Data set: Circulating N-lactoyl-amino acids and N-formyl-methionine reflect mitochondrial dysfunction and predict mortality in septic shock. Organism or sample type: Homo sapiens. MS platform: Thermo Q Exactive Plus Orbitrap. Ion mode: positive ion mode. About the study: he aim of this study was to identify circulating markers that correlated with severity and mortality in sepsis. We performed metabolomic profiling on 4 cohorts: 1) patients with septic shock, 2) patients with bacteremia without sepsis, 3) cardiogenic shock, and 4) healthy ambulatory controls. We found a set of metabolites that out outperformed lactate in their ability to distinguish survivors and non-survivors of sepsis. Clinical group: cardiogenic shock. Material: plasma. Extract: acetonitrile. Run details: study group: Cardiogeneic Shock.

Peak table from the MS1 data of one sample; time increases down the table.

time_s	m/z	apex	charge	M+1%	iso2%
383	251.953	3.5e4	-	-	-
385	402.882	1.6e5	-	-	-
385	446.846	1.4e5	-	-	-
385	570.847	9.2e4	-	-	-
385	464.883	7.0e4	-	-	-
385	486.838	6.6e4	-	-	-
385	548.865	5.5e4	-	-	-
386	171.169	9.2e5	1	7	-
386	257.074	7.1e5	1	9	-
386	129.139	4.4e5	-	-	-
386	279.056	3.0e5	-	-	-
386	257.062	2.0e5	-	-	-
386	301.038	1.7e5	-	-	-
386	205.082	1.5e5	-	-	-
386	424.864	1.1e5	-	-	-
386	323.020	1.1e5	-	-	-
386	349.172	1.0e5	-	-	-
386	279.044	9.4e4	-	-	-
386	184.920	8.7e4	-	-	-
386	204.123	5.6e4	-	-	-
386	363.013	5.3e4	-	-	-
386	309.986	5.3e4	-	-	-
386	291.012	5.2e4	-	-	-
386	552.810	4.8e4	-	-	-
386	301.026	4.8e4	-	-	-
386	341.171	4.5e4	-	-	-
387	162.113	1.0e6	1	8	-
387	339.155	7.7e5	1	15	-
387	124.087	3.2e5	1	7	-
387	371.187	2.1e5	-	-	-
387	337.153	1.5e5	-	-	-
387	399.127	1.5e5	-	-	-
387	191.066	1.4e5	-	-	-
387	177.102	1.3e5	-	-	-
387	250.892	1.1e5	-	-	-
387	430.161	1.0e5	-	-	-
387	170.100	8.9e4	-	-	-
387	288.004	8.0e4	-	-	-
387	214.059	7.8e4	-	-	-
387	359.181	7.0e4	-	-	-
387	276.192	7.0e4	-	-	-
387	89.042	5.8e4	-	-	-
387	329.031	4.7e4	-	-	-
387	156.086	4.3e4	-	-	-
387	151.070	4.1e4	-	-	-
387	186.107	3.6e4	-	-	-
387	332.895	3.6e4	-	-	-
388	161.129	3.9e5	-	-	-
388	359.124	1.8e5	1	17	-
388	97.040	9.3e4	-	-	-
388	175.119	7.2e4	-	-	-
388	98.071	6.7e4	-	-	-
388	375.098	4.8e4	-	-	-
388	299.135	4.5e4	-	-	-
390	346.020	5.2e5	-	-	-
390	145.097	2.0e5	-	-	-
390	365.203	1.8e5	-	-	-
390	368.002	1.6e5	-	-	-
390	126.055	4.1e4	-	-	-
390	116.107	3.6e4	-	-	-
391	298.101	2.0e5	-	-	-
391	371.223	8.8e4	-	-	-
392	298.053	6.4e5	1	9	8
392	189.087	3.6e5	-	-	-
392	364.171	3.6e5	-	-	-
392	144.934	2.2e5	-	-	-
392	305.145	1.7e5	-	-	-
392	187.071	1.6e5	-	-	-
392	320.035	1.6e5	-	-	-
392	108.056	1.4e5	-	-	-
392	148.074	5.8e4	-	-	-
392	214.090	5.1e4	-	-	-
393	205.118	1.2e6	-	-	-
393	84.044	1.1e6	1	4	-
393	160.060	7.8e5	-	-	-
393	382.837	7.6e5	-	-	-
393	284.870	7.2e5	-	-	-
393	116.071	7.2e5	1	6	5
393	132.066	5.3e5	-	-	-
393	183.965	4.9e5	-	-	-
393	137.983	4.4e5	-	-	-
393	306.852	4.4e5	-	-	-
393	102.054	4.1e5	-	-	-
393	404.819	3.8e5	-	-	-
393	502.787	3.2e5	-	-	-
393	74.096	2.5e5	-	-	-
393	286.103	2.3e5	-	-	-
393	240.906	2.2e5	-	-	-
393	106.050	2.2e5	-	-	-
393	93.065	2.2e5	-	-	-
393	435.017	2.1e5	1	24	-
393	264.884	2.1e5	-	-	-
393	524.768	2.0e5	-	-	-
393	426.801	1.9e5	-	-	-
393	257.933	1.8e5	-	-	-
393	133.061	1.7e5	-	-	-
393	180.894	1.7e5	-	-	-
393	278.862	1.7e5	-	-	-
393	217.082	1.6e5	-	-	-
393	90.055	1.6e5	-	-	-
